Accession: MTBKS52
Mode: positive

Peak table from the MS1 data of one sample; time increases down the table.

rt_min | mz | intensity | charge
16.41 | 591.552 | 4.3e1 | -
16.41 | 537.506 | 3.1e1 | -
16.41 | 519.448 | 2.4e1 | -
16.41 | 657.615 | 2.3e1 | -
16.41 | 143.065 | 2.2e1 | -
16.41 | 136.018 | 1.6e1 | -
16.41 | 115.084 | 1.6e1 | -
16.41 | 269.209 | 9.1e0 | -
16.41 | 569.572 | 5.7e1 | -
16.41 | 619.583 | 4.4e1 | -
16.41 | 532.479 | 4.0e1 | -
16.41 | 670.627 | 3.8e1 | -
16.41 | 551.524 | 3.7e1 | -
16.41 | 611.622 | 3.7e1 | -
16.41 | 556.576 | 3.6e1 | -
16.41 | 586.525 | 3.5e1 | -
16.41 | 651.654 | 3.4e1 | -
16.41 | 542.559 | 2.8e1 | -
16.41 | 463.325 | 1.4e1 | -
16.42 | 526.530 | 5.1e1 | -
16.42 | 520.481 | 4.4e1 | -
16.42 | 837.588 | 3.5e1 | -
16.42 | 615.555 | 3.4e1 | -
16.42 | 698.644 | 2.8e1 | -
16.42 | 655.584 | 2.3e1 | -
16.42 | 401.941 | 1.8e1 | -
16.42 | 485.496 | 1.1e1 | -
16.43 | 546.500 | 4.1e1 | -
16.43 | 688.661 | 4.0e1 | -
16.43 | 575.526 | 3.7e1 | -
16.43 | 449.358 | 1.2e1 | -
16.44 | 595.592 | 5.7e1 | -
16.44 | 579.561 | 5.4e1 | -
16.44 | 591.565 | 4.8e1 | -
16.44 | 684.628 | 3.3e1 | -
16.44 | 129.985 | 2.0e1 | -
16.44 | 516.443 | 1.7e1 | -
16.44 | 683.624 | 1.3e1 | -
16.45 | 569.585 | 4.3e1 | -
16.45 | 441.327 | 3.6e1 | -
16.45 | 551.533 | 3.4e1 | -
16.45 | 587.522 | 3.1e1 | -
16.45 | 671.618 | 2.3e1 | -
16.45 | 746.714 | 1.7e1 | -
16.46 | 646.625 | 6.3e1 | -
16.46 | 605.570 | 5.0e1 | -
16.46 | 793.554 | 4.6e1 | -
16.46 | 407.321 | 2.4e1 | -
16.46 | 469.918 | 2.3e1 | -
16.46 | 527.539 | 2.3e1 | -
16.46 | 556.458 | 1.2e1 | -
16.46 | 624.643 | 6.0e1 | 1
16.46 | 510.493 | 5.6e1 | -
16.46 | 563.521 | 3.5e1 | -
16.46 | 498.900 | 3.4e1 | -
16.46 | 495.460 | 1.9e1 | -
16.47 | 581.578 | 5.3e1 | -
16.47 | 512.521 | 4.6e1 | -
16.47 | 637.639 | 4.0e1 | -
16.47 | 496.469 | 3.9e1 | -
16.47 | 617.576 | 3.9e1 | -
16.47 | 754.716 | 1.3e1 | -
16.47 | 385.289 | 1.1e1 | -
16.48 | 646.618 | 6.4e1 | -
16.48 | 526.525 | 4.6e1 | -
16.48 | 589.538 | 3.8e1 | -
16.48 | 561.512 | 3.4e1 | -
16.48 | 492.444 | 2.1e1 | -
16.48 | 407.333 | 1.8e1 | -
16.48 | 102.092 | 1.4e1 | -
16.49 | 603.561 | 4.3e1 | -
16.49 | 702.668 | 3.1e1 | -
16.49 | 518.464 | 2.6e1 | -
16.49 | 673.623 | 2.0e1 | -
16.49 | 478.445 | 1.4e1 | -
16.49 | 575.396 | 1.4e1 | -
16.49 | 462.853 | 1.1e1 | -
16.50 | 512.513 | 5.5e1 | -
16.50 | 528.529 | 2.7e1 | -
16.50 | 750.549 | 2.4e1 | -
16.50 | 541.554 | 2.4e1 | -
16.50 | 485.359 | 1.7e1 | -
16.50 | 710.677 | 1.6e1 | -
16.51 | 678.678 | 4.9e1 | -
16.51 | 143.958 | 2.0e1 | -
16.52 | 658.619 | 6.1e1 | -
16.52 | 588.547 | 5.5e1 | -
16.52 | 484.479 | 3.5e1 | -
16.52 | 528.546 | 2.6e1 | -
16.52 | 129.989 | 2.1e1 | -
16.52 | 519.474 | 1.5e1 | -
16.52 | 705.515 | 5.0e1 | -
16.52 | 586.528 | 4.9e1 | 1
16.52 | 575.513 | 4.0e1 | -
16.52 | 702.859 | 2.8e1 | -
16.52 | 651.670 | 2.7e1 | -
16.52 | 535.510 | 2.3e1 | -
16.52 | 497.489 | 2.1e1 | -
16.52 | 545.485 | 2.1e1 | -
16.52 | 599.524 | 2.1e1 | -
16.52 | 730.705 | 1.8e1 | -
16.52 | 186.145 | 1.7e1 | -
16.52 | 815.494 | 1.1e1 | -
16.53 | 581.572 | 5.0e1 | -
16.53 | 688.667 | 4.6e1 | -
16.53 | 614.564 | 4.0e1 | -
16.53 | 728.709 | 2.6e1 | -
16.53 | 468.438 | 2.2e1 | -
16.53 | 685.431 | 1.8e1 | -
16.53 | 139.985 | 1.8e1 | -
16.53 | 399.328 | 1.8e1 | -
16.54 | 661.491 | 4.8e1 | -
16.54 | 607.593 | 4.6e1 | -
16.54 | 680.692 | 4.0e1 | -
16.54 | 556.581 | 3.0e1 | -
16.54 | 627.562 | 3.0e1 | -
16.54 | 626.667 | 2.8e1 | -
16.54 | 838.824 | 2.4e1 | -
16.54 | 544.473 | 2.0e1 | -
16.54 | 671.631 | 1.9e1 | -
16.54 | 421.329 | 1.4e1 | -
16.54 | 111.518 | 9.1e0 | -
16.55 | 583.593 | 4.7e1 | -
16.55 | 678.671 | 4.5e1 | -
16.55 | 498.500 | 3.8e1 | -
16.55 | 551.533 | 3.7e1 | -
16.55 | 684.628 | 2.5e1 | -
16.55 | 841.772 | 1.0e1 | -
16.56 | 540.534 | 6.2e1 | -
16.56 | 610.608 | 6.1e1 | -
16.56 | 623.621 | 5.3e1 | -
16.56 | 595.582 | 5.1e1 | -
16.56 | 510.503 | 4.9e1 | -
16.56 | 702.683 | 3.6e1 | -
16.56 | 413.275 | 3.4e1 | -
16.56 | 645.607 | 3.0e1 | -
16.56 | 665.659 | 3.0e1 | -
16.56 | 585.493 | 1.9e1 | -
16.56 | 468.446 | 1.4e1 | -
16.57 | 605.579 | 5.1e1 | -
16.57 | 692.696 | 4.4e1 | -
16.57 | 546.496 | 4.4e1 | -
16.57 | 508.476 | 4.2e1 | -
16.57 | 577.547 | 4.1e1 | -
16.57 | 143.069 | 2.7e1 | -
16.57 | 511.496 | 2.4e1 | -
16.57 | 650.652 | 6.2e1 | -
16.57 | 617.454 | 3.9e1 | -
16.57 | 566.887 | 3.8e1 | -
16.57 | 802.784 | 2.3e1 | -
16.57 | 490.436 | 1.4e1 | -
16.57 | 476.425 | 1.3e1 | -
16.57 | 186.149 | 1.2e1 | -
16.58 | 443.328 | 2.4e1 | -
16.58 | 770.840 | 2.4e1 | -
16.58 | 341.266 | 2.1e1 | -
16.59 | 575.526 | 3.3e1 | -
16.59 | 677.655 | 3.0e1 | -
16.59 | 734.756 | 2.7e1 | -
16.59 | 710.642 | 2.1e1 | -
16.59 | 543.440 | 1.7e1 | -
16.59 | 749.526 | 1.6e1 | -
16.60 | 362.925 | 5.3e1 | -
16.60 | 537.509 | 3.8e1 | -
16.60 | 631.584 | 3.3e1 | -
16.60 | 749.749 | 1.1e1 | -
16.61 | 522.502 | 5.3e1 | -
16.61 | 529.393 | 5.2e1 | -
16.61 | 617.580 | 3.2e1 | -
16.61 | 485.495 | 9.8e0 | -
16.62 | 579.548 | 4.8e1 | -
16.62 | 591.570 | 4.6e1 | -
16.62 | 603.562 | 4.4e1 | -
16.62 | 469.926 | 3.3e1 | -
16.62 | 103.955 | 2.7e1 | -
16.62 | 143.065 | 2.7e1 | -
16.63 | 692.712 | 4.6e1 | -
16.63 | 553.548 | 4.2e1 | -
16.63 | 649.628 | 3.5e1 | -
16.63 | 629.575 | 3.3e1 | -
16.63 | 535.491 | 3.1e1 | -
16.63 | 645.601 | 2.7e1 | -
16.63 | 530.451 | 2.6e1 | -
16.63 | 728.697 | 2.4e1 | -
16.63 | 401.934 | 2.3e1 | -
16.63 | 129.986 | 2.2e1 | -
16.63 | 522.491 | 5.2e1 | -
16.63 | 676.653 | 5.2e1 | -
16.63 | 441.339 | 3.9e1 | -
16.63 | 601.540 | 3.2e1 | -
16.63 | 679.680 | 2.4e1 | -
16.63 | 447.896 | 1.3e1 | -
16.64 | 602.550 | 5.9e1 | -
16.64 | 628.577 | 4.3e1 | -
16.64 | 539.538 | 3.8e1 | -
16.64 | 518.462 | 3.0e1 | -
16.64 | 341.252 | 1.9e1 | -
16.65 | 593.578 | 6.1e1 | -
16.65 | 406.329 | 5.7e1 | -
16.65 | 512.509 | 5.3e1 | -
16.65 | 353.293 | 3.5e1 | -
16.65 | 498.490 | 3.4e1 | -
16.65 | 661.632 | 2.8e1 | -
16.65 | 515.353 | 2.2e1 | -
16.65 | 599.506 | 2.1e1 | -
16.65 | 766.737 | 1.2e1 | -
16.66 | 498.901 | 3.9e1 | -
16.66 | 656.590 | 3.8e1 | -
16.66 | 537.521 | 3.1e1 | -
16.66 | 802.781 | 2.4e1 | -
16.66 | 443.339 | 2.3e1 | -
16.66 | 617.137 | 1.6e1 | -
16.67 | 646.616 | 6.2e1 | -
16.67 | 623.613 | 4.6e1 | -
16.67 | 692.699 | 4.2e1 | -
16.67 | 484.491 | 2.6e1 | -
16.67 | 613.540 | 2.1e1 | -
16.68 | 607.597 | 5.7e1 | -
16.68 | 567.561 | 5.1e1 | -
16.68 | 625.198 | 5.0e1 | -
16.68 | 546.498 | 3.9e1 | -
16.68 | 651.649 | 3.6e1 | -
16.68 | 657.608 | 2.5e1 | -
16.68 | 559.500 | 2.4e1 | -
16.68 | 304.972 | 1.4e1 | -
16.68 | 243.935 | 1.2e1 | -
16.68 | 638.641 | 6.1e1 | -
16.68 | 658.612 | 5.3e1 | -
16.68 | 591.552 | 4.5e1 | -
16.68 | 706.719 | 3.4e1 | -
16.68 | 634.867 | 3.1e1 | -
16.68 | 537.915 | 2.0e1 | -
16.69 | 157.081 | 5.9e1 | -
16.69 | 685.419 | 2.2e1 | 1
16.69 | 530.840 | 1.7e1 | -
16.70 | 624.190 | 6.0e1 | -
16.70 | 600.544 | 4.3e1 | -
16.70 | 575.520 | 4.1e1 | -
16.70 | 647.621 | 3.6e1 | -
16.70 | 482.461 | 3.4e1 | -
16.70 | 496.482 | 3.2e1 | -
16.70 | 665.658 | 3.1e1 | -
16.70 | 629.558 | 2.5e1 | -
16.70 | 670.624 | 2.3e1 | -
16.70 | 385.282 | 2.2e1 | -
16.70 | 627.191 | 1.4e1 | -
16.71 | 597.606 | 3.9e1 | -
16.71 | 399.312 | 2.7e1 | -
16.71 | 617.439 | 1.4e1 | -
16.72 | 649.631 | 5.7e1 | -
16.72 | 510.505 | 4.3e1 | -
16.72 | 704.685 | 3.6e1 | -
16.72 | 683.641 | 2.1e1 | -
16.72 | 490.436 | 1.4e1 | -
16.73 | 626.189 | 3.5e1 | -
16.73 | 732.733 | 2.3e1 | -
16.73 | 170.096 | 1.8e1 | -
16.73 | 454.430 | 1.2e1 | -
16.73 | 651.865 | 1.0e1 | -
16.74 | 265.960 | 6.3e1 | -
16.74 | 534.502 | 4.8e1 | -
16.74 | 651.644 | 4.3e1 | -
16.74 | 619.586 | 4.3e1 | -
16.74 | 506.467 | 2.9e1 | -
16.74 | 688.674 | 4.8e1 | -
16.74 | 584.590 | 3.3e1 | -
16.74 | 549.503 | 3.3e1 | -
16.74 | 355.275 | 1.8e1 | -
16.74 | 264.925 | 8.1e0 | -
16.75 | 628.567 | 5.3e1 | -
16.75 | 644.597 | 5.1e1 | -
16.75 | 623.632 | 4.4e1 | -
16.75 | 640.600 | 4.3e1 | -
16.75 | 690.685 | 4.0e1 | -
16.75 | 575.533 | 4.0e1 | -
16.75 | 572.505 | 3.4e1 | -
16.76 | 498.892 | 4.5e1 | -
16.76 | 657.606 | 3.2e1 | -
16.76 | 704.695 | 2.9e1 | -
16.76 | 751.503 | 1.4e1 | -
16.77 | 569.571 | 3.5e1 | -
16.77 | 615.557 | 3.1e1 | -
16.77 | 542.556 | 3.0e1 | -
16.77 | 643.591 | 2.7e1 | -
16.77 | 397.321 | 1.9e1 | -
16.77 | 766.737 | 1.9e1 | -
16.77 | 468.446 | 1.8e1 | -
16.77 | 697.613 | 1.5e1 | -
16.77 | 519.458 | 1.5e1 | -
16.77 | 741.869 | 1.4e1 | -
16.77 | 422.337 | 1.3e1 | -
16.78 | 662.659 | 5.1e1 | -
16.78 | 563.530 | 4.3e1 | -
16.78 | 680.682 | 4.1e1 | -
16.78 | 939.592 | 4.1e1 | -
16.78 | 551.534 | 3.9e1 | -
16.78 | 570.578 | 3.5e1 | -
16.78 | 693.696 | 2.5e1 | -
16.78 | 870.769 | 1.5e1 | -
16.78 | 369.289 | 1.5e1 | -
16.78 | 517.449 | 1.2e1 | -
16.79 | 630.592 | 5.5e1 | -
16.79 | 508.480 | 3.8e1 | -
16.79 | 677.648 | 2.8e1 | -
16.79 | 313.226 | 2.3e1 | -
16.79 | 507.471 | 2.1e1 | -
16.79 | 740.686 | 1.3e1 | -
16.79 | 197.975 | 8.1e0 | -
16.79 | 593.569 | 6.0e1 | -
16.79 | 362.922 | 6.0e1 | -
16.79 | 498.904 | 4.6e1 | -
16.79 | 634.868 | 3.2e1 | -
16.79 | 714.666 | 3.1e1 | -
16.79 | 673.879 | 2.3e1 | -
16.79 | 687.668 | 2.1e1 | -
16.80 | 674.648 | 6.0e1 | -
16.80 | 609.598 | 4.4e1 | -
16.80 | 494.458 | 3.9e1 | -
16.80 | 686.651 | 3.8e1 | -
16.80 | 656.608 | 3.5e1 | -
16.80 | 584.497 | 2.4e1 | -
16.80 | 746.727 | 1.6e1 | -
16.81 | 565.538 | 4.9e1 | -
16.81 | 617.578 | 3.7e1 | -
16.81 | 566.874 | 3.4e1 | -
16.81 | 572.522 | 3.2e1 | -
16.81 | 129.985 | 2.8e1 | -
16.81 | 559.497 | 2.7e1 | -
16.81 | 338.343 | 2.0e1 | -
16.81 | 613.527 | 1.8e1 | -
16.81 | 505.442 | 1.7e1 | -
16.81 | 473.336 | 1.0e1 | -
16.82 | 661.636 | 3.6e1 | -
16.82 | 484.480 | 2.4e1 | -
16.82 | 511.494 | 2.2e1 | -
16.82 | 730.711 | 1.9e1 | -
16.82 | 170.093 | 1.4e1 | -
16.82 | 481.457 | 1.4e1 | -
16.83 | 595.593 | 4.4e1 | -
16.83 | 551.523 | 4.1e1 | -
16.83 | 553.551 | 3.7e1 | -
16.83 | 569.581 | 3.5e1 | -
16.83 | 528.535 | 3.4e1 | -
16.83 | 629.571 | 2.7e1 | -
16.83 | 685.427 | 2.1e1 | -
16.83 | 421.328 | 2.1e1 | -
16.83 | 906.811 | 1.8e1 | -
16.83 | 369.301 | 1.6e1 | -
16.84 | 678.674 | 4.7e1 | -
16.84 | 549.511 | 3.2e1 | -
16.84 | 855.210 | 1.5e1 | -
16.84 | 614.554 | 4.7e1 | -
16.84 | 546.484 | 3.7e1 | -
16.84 | 544.480 | 3.1e1 | -
16.84 | 558.494 | 3.1e1 | -
16.84 | 498.491 | 2.9e1 | -
16.84 | 767.749 | 9.1e0 | -
16.85 | 688.654 | 4.5e1 | -
16.85 | 556.566 | 4.1e1 | -
16.85 | 539.529 | 3.8e1 | -
16.85 | 597.619 | 3.3e1 | -
16.85 | 634.860 | 2.7e1 | -
16.85 | 598.505 | 2.0e1 | -
16.85 | 102.125 | 1.5e1 | -
16.86 | 510.495 | 5.2e1 | -
16.86 | 534.493 | 5.1e1 | -
16.86 | 541.543 | 3.1e1 | -
16.86 | 687.653 | 2.3e1 | -
16.86 | 726.670 | 1.9e1 | -
16.86 | 482.474 | 1.9e1 | -
16.86 | 478.440 | 1.8e1 | -
16.86 | 327.243 | 1.4e1 | -
16.87 | 616.569 | 6.3e1 | -
16.87 | 595.584 | 5.4e1 | -
16.87 | 672.639 | 4.6e1 | -
16.87 | 563.522 | 3.7e1 | -
16.87 | 492.446 | 3.0e1 | -
16.87 | 504.434 | 2.2e1 | -
16.88 | 522.497 | 6.4e1 | -
16.88 | 690.681 | 4.4e1 | -
16.88 | 313.235 | 2.3e1 | -
16.88 | 721.729 | 1.9e1 | -
16.88 | 485.377 | 1.5e1 | -
16.88 | 686.431 | 1.4e1 | -
16.88 | 359.236 | 1.4e1 | -
16.89 | 362.927 | 5.2e1 | -
16.89 | 635.624 | 5.0e1 | -
16.89 | 641.576 | 2.1e1 | -
16.89 | 497.482 | 1.7e1 | -
16.90 | 600.537 | 4.1e1 | -
16.90 | 146.983 | 3.3e1 | -
16.90 | 613.536 | 2.7e1 | -
16.90 | 585.600 | 1.6e1 | -
16.90 | 283.230 | 1.2e1 | -
16.90 | 659.626 | 4.6e1 | -
16.90 | 550.180 | 3.8e1 | -
16.90 | 532.478 | 3.4e1 | -
16.90 | 469.916 | 3.0e1 | -
16.90 | 525.515 | 2.7e1 | -
16.90 | 397.318 | 1.9e1 | -
